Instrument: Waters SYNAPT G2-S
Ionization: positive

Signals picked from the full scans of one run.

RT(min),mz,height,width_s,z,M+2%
20.46,492.276,3.7e2,2,-,-
20.46,205.664,3.4e2,1,-,-
20.46,345.284,2.2e2,2,-,-
20.46,230.051,2.3e2,2,-,-
20.46,634.318,2.2e2,3,-,-
20.46,361.180,1.9e2,1,-,-
20.47,205.162,4.4e2,2,-,-
20.47,447.267,3.2e2,2,-,-
20.47,503.284,1.9e2,1,-,-
20.48,558.319,2.0e2,3,-,-
20.49,448.254,2.8e2,4,-,-
20.49,331.212,2.7e2,3,-,-
20.49,171.149,3.6e2,4,-,-
20.49,279.092,2.3e2,1,-,-
20.49,421.235,1.9e2,4,-,-
20.50,59.061,3.0e2,2,-,-
20.56,229.048,3.4e2,1,-,-
20.56,158.012,2.6e2,4,-,-
20.56,477.262,1.9e2,4,-,-
20.57,279.091,2.5e2,1,-,-
20.57,171.149,3.7e2,3,-,-
20.57,111.092,2.7e2,2,-,-
20.57,171.114,2.2e2,1,-,-
20.58,171.151,3.0e2,1,-,-
20.58,175.625,4.1e2,7,-,-
20.58,274.180,2.2e2,1,-,-
20.60,229.048,3.0e2,1,-,-
20.60,194.117,2.2e2,3,-,-
20.61,279.093,2.5e2,5,-,-
20.61,170.129,2.2e2,2,-,-
20.61,244.643,2.0e2,2,-,-
20.62,448.255,3.2e2,1,-,-
20.62,158.012,2.6e2,1,-,-
20.62,308.710,2.0e2,1,-,-
20.62,171.112,3.4e2,2,-,-
20.63,274.177,3.1e2,1,-,-
20.63,448.264,2.1e2,1,-,-
20.64,136.062,2.1e2,2,-,-
20.65,194.118,3.4e2,1,-,-
20.65,513.307,2.0e2,5,-,-
20.66,158.996,4.4e2,4,-,-
20.66,292.140,3.0e2,1,-,-
20.66,345.284,2.5e2,3,-,-
20.67,205.662,2.3e2,3,-,-
20.67,111.092,3.2e2,1,-,-
20.68,308.708,2.0e2,3,-,-
20.68,158.012,2.0e2,1,-,-
20.69,447.269,2.5e2,1,-,-
20.69,274.177,3.0e2,3,-,-
20.70,492.282,3.0e2,2,-,-
20.70,244.641,2.8e2,1,-,-
20.70,104.071,2.5e2,1,-,-
20.71,421.235,2.4e2,2,-,-
20.71,477.263,2.1e2,3,-,-
20.72,170.128,2.9e2,5,-,-
20.73,189.058,2.2e2,4,-,-
20.73,274.179,2.1e2,1,-,-
20.73,150.112,2.1e2,3,-,-
20.74,308.708,2.8e2,4,-,-
20.74,274.182,2.7e2,1,-,-
20.74,325.213,2.0e2,4,-,-
20.77,129.104,2.0e2,3,-,-
20.77,447.272,2.0e2,5,-,-
20.78,171.150,3.3e2,7,-,-
20.78,194.117,1.9e2,5,-,-
20.79,463.247,3.1e2,1,-,-
20.79,331.213,2.4e2,1,-,-
20.79,205.664,2.0e2,4,-,-
20.79,331.718,2.0e2,1,-,-
20.80,205.160,4.4e2,2,-,-
20.80,345.285,2.8e2,1,-,-
20.80,514.292,2.6e2,3,-,-
20.80,634.321,1.9e2,2,-,-
20.82,492.278,3.3e2,1,1,-
20.82,463.246,2.2e2,3,-,-
20.82,688.155,2.0e2,3,-,-
20.84,147.010,4.2e2,1,-,-
20.84,477.265,2.3e2,1,-,-
20.85,189.057,2.2e2,1,-,-
20.86,308.233,2.0e2,1,-,-
20.86,124.086,1.9e2,1,-,-
20.87,331.210,2.9e2,3,2,-
20.87,104.071,1.9e2,1,-,-
20.87,274.179,2.6e2,2,-,-
20.88,448.248,2.2e2,3,-,-
20.89,205.162,4.4e2,2,-,-
20.89,170.130,2.6e2,1,-,-
20.89,492.277,3.7e2,2,-,-
20.89,274.179,2.8e2,1,-,-
20.90,279.092,2.3e2,2,-,-
20.90,158.012,1.9e2,3,-,-
20.91,576.327,2.5e2,1,-,-
20.91,157.974,2.0e2,5,-,-
20.92,447.272,2.0e2,6,-,-
20.92,187.127,2.0e2,1,-,-
20.92,171.149,4.4e2,3,-,-
20.93,331.718,2.7e2,1,-,-
20.93,194.118,2.1e2,4,-,-
20.93,158.997,4.5e2,1,-,-
20.93,421.235,2.4e2,1,-,-
20.93,634.313,2.1e2,2,-,-
20.96,111.092,2.7e2,3,-,-
20.96,331.212,2.2e2,2,-,-
20.97,492.283,2.4e2,5,-,-
21.02,156.076,2.7e2,1,-,-
21.03,345.282,4.1e2,2,-,-
21.03,175.626,3.6e2,1,-,-
21.03,448.252,3.6e2,2,-,-
21.04,229.051,3.8e2,1,-,-
21.04,171.149,2.7e2,3,-,-
21.04,274.180,2.4e2,5,-,-
21.04,158.013,3.1e2,3,-,-
21.04,421.236,2.7e2,5,-,-
21.04,150.111,2.3e2,2,-,-
21.04,491.273,4.5e2,1,-,-
21.04,492.285,2.5e2,1,-,-
21.04,176.127,2.3e2,1,-,-
21.05,365.209,1.9e2,2,-,-
21.06,136.061,2.7e2,1,-,-
21.06,388.176,2.1e2,2,-,-
21.06,447.271,2.1e2,1,-,-
21.07,194.116,2.0e2,3,-,-
21.08,558.319,3.6e2,1,-,-
21.08,448.257,2.1e2,2,-,-
21.08,274.179,2.0e2,4,-,-
21.08,308.232,2.0e2,2,-,-
21.08,171.112,2.8e2,2,-,-
21.09,111.092,2.6e2,6,-,-
21.09,199.180,2.1e2,3,-,-
21.09,449.255,2.1e2,1,-,-
21.09,104.071,3.0e2,1,-,-
21.10,170.129,2.3e2,2,-,-
21.11,189.057,2.5e2,1,-,-
21.11,171.114,2.2e2,1,-,-
21.13,171.149,3.9e2,1,-,-
21.13,331.213,2.6e2,3,-,-
21.14,492.279,4.3e2,1,-,-
21.14,205.663,2.9e2,2,-,-
21.14,147.011,3.8e2,1,-,-
21.14,331.714,2.2e2,1,-,-
21.15,158.012,2.4e2,6,-,-
21.16,104.070,2.0e2,2,-,-
21.17,274.180,3.8e2,2,-,-
21.18,345.282,4.5e2,3,-,-
21.23,331.211,2.6e2,2,-,-
21.23,205.666,2.1e2,2,-,-
21.23,274.178,2.2e2,1,-,-
21.24,463.247,2.1e2,1,-,-
21.24,244.642,3.1e2,1,-,-
21.24,477.262,2.6e2,4,-,-
21.24,421.239,2.5e2,2,-,-
21.24,129.103,2.4e2,1,-,-
21.25,125.108,2.1e2,5,-,-
21.25,171.115,3.7e2,1,-,-
21.25,492.284,3.0e2,1,-,-
21.26,111.092,3.4e2,1,-,-
21.26,331.213,3.8e2,1,-,-
21.26,448.254,2.4e2,4,-,-
21.27,308.707,2.2e2,3,-,-
21.27,189.056,2.1e2,2,-,-
21.27,175.625,3.9e2,1,-,-
21.27,176.129,3.2e2,1,-,-
21.28,170.129,2.5e2,2,-,-
21.29,331.219,2.0e2,1,-,-
21.29,448.261,1.9e2,2,-,-
21.31,194.117,2.1e2,3,-,-
21.31,150.112,2.5e2,2,-,-
21.33,492.275,2.1e2,2,-,-
21.33,331.212,4.0e2,2,-,-
21.34,331.715,2.8e2,1,-,-
21.34,199.180,2.0e2,1,-,-
21.35,447.271,1.9e2,5,-,-
21.35,345.283,2.1e2,2,-,-
21.35,447.257,3.9e2,1,-,-
21.36,158.996,3.3e2,2,-,-
21.36,345.280,3.2e2,3,-,-
21.37,171.113,2.9e2,3,-,-
21.37,491.286,2.8e2,1,-,-
21.38,170.128,2.7e2,9,-,-
21.39,331.213,3.8e2,1,-,-
21.40,171.148,3.6e2,4,-,-
21.40,158.997,3.8e2,4,-,-
21.40,171.113,2.7e2,3,-,-
21.43,345.285,4.4e2,3,-,-
21.45,331.212,3.3e2,1,-,-
21.45,274.178,3.0e2,1,-,-
21.46,158.012,2.9e2,2,-,-
21.46,463.248,2.1e2,1,-,-
21.46,279.092,1.9e2,5,-,-
21.48,274.181,2.0e2,2,-,-
21.48,345.286,2.5e2,2,-,-
21.48,634.314,2.0e2,10,-,-
21.48,331.213,3.9e2,1,-,-
21.48,477.262,2.4e2,6,-,-
21.48,187.126,2.1e2,3,-,-
21.48,558.316,1.9e2,2,-,-
21.49,111.092,3.6e2,1,-,-
21.49,279.095,1.9e2,2,-,-
21.50,448.254,3.0e2,2,-,-
21.50,147.009,2.9e2,1,-,-
